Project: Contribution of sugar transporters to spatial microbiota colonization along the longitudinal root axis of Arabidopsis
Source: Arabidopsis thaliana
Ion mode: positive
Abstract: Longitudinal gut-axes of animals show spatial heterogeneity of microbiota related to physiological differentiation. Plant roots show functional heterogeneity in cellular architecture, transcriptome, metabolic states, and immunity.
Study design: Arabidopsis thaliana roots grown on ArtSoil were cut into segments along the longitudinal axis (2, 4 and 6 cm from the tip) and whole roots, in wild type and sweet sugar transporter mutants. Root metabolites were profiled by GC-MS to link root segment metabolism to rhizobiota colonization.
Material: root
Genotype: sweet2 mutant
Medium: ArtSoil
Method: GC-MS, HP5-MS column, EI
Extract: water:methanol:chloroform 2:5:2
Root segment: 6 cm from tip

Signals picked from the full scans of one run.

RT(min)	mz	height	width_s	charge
7.68	132.1	3.7e5	1	1
7.68	73.1	2.6e5	2	1
7.68	89.0	5.1e4	1	1
7.69	211.0	1.5e4	1	1
7.74	71.1	1.2e5	2	1
7.74	85.1	7.8e4	1	1
7.74	70.1	2.6e4	2	-
7.74	170.2	1.9e4	1	1
7.74	99.1	1.9e4	1	-
7.74	84.1	1.8e4	2	-
7.74	98.1	1.8e4	1	-
7.74	113.1	1.4e4	1	1
7.74	112.1	1.2e4	1	-
7.86	131.0	1.3e4	2	-
7.92	127.0	1.8e4	2	-
7.93	228.1	2.7e5	1	1
7.93	73.1	2.1e5	1	1
7.93	184.0	1.2e5	1	1
7.93	134.0	8.0e4	1	1
7.93	110.0	7.8e4	1	1
7.93	77.0	5.0e4	2	-
7.93	69.0	2.9e4	2	-
7.94	117.0	1.5e4	2	-
7.96	281.0	5.9e4	1	1
7.96	369.1	2.0e4	1	1
8.00	144.1	1.4e5	1	1
8.00	218.1	3.1e4	1	1
8.04	169.0	1.9e4	1	1
8.05	133.0	1.5e4	1	-
8.05	134.0	1.5e4	2	1
8.08	169.0	1.8e4	1	1
8.16	147.1	2.9e5	2	1
8.16	281.0	2.5e5	1	1
8.16	73.1	9.9e4	2	1
8.16	369.1	7.8e4	2	1
8.16	207.0	3.0e4	2	1
8.16	265.0	2.5e4	1	1
8.16	249.0	1.4e4	1	1
8.17	171.1	4.8e4	2	1
8.17	189.1	3.7e4	2	1
